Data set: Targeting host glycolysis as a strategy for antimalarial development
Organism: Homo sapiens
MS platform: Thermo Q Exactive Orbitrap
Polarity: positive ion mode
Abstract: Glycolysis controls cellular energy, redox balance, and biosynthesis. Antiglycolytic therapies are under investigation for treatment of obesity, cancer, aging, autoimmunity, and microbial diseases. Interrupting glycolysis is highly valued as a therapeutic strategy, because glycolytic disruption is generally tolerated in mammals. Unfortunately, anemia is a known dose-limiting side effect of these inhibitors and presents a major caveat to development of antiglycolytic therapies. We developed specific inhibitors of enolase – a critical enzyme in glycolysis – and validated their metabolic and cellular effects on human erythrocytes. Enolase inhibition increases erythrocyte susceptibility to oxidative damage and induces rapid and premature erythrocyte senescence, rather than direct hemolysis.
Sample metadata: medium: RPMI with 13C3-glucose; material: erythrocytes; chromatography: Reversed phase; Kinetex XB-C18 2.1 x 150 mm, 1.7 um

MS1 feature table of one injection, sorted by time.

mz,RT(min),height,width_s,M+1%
172.097,0.08,4.7e4,8,-
191.179,0.08,4.5e4,10,-
144.138,0.08,4.0e4,4,-
430.888,0.09,4.3e4,6,-
239.106,0.11,5.2e4,5,-
100.080,0.16,7.2e4,18,-
131.123,0.16,6.7e4,4,-
158.118,0.16,4.4e4,5,-
284.961,0.16,4.3e4,12,-
103.059,0.16,4.3e4,6,-
120.045,0.16,4.3e4,7,-
129.935,0.17,5.5e4,10,-
229.216,0.17,5.4e4,10,-
129.054,0.18,6.1e4,8,-
101.035,0.18,4.4e4,6,-
67.055,0.18,3.9e4,6,-
225.185,0.18,3.8e4,8,-
121.053,0.19,4.3e4,6,-
142.098,0.19,3.8e4,9,-
182.093,0.21,4.3e4,10,-
169.061,0.22,4.2e4,7,-
103.051,0.24,4.0e4,8,-
126.078,0.24,3.9e4,7,-
220.118,0.25,2.3e5,6,-
173.117,0.25,4.5e4,9,-
251.164,0.25,4.3e4,4,-
129.055,0.26,7.3e4,6,-
120.045,0.26,4.1e4,5,-
118.065,0.26,3.9e4,10,-
196.178,0.27,4.0e4,6,-
154.942,0.28,5.2e4,5,-
150.055,0.28,4.6e4,13,-
144.138,0.28,4.0e4,10,-
224.099,0.29,5.7e4,16,-
172.097,0.29,4.5e4,7,-
85.102,0.32,4.1e4,7,-
101.035,0.32,4.0e4,7,-
131.123,0.33,5.0e4,5,-
131.071,0.34,5.1e4,8,-
71.086,0.35,5.3e4,27,-
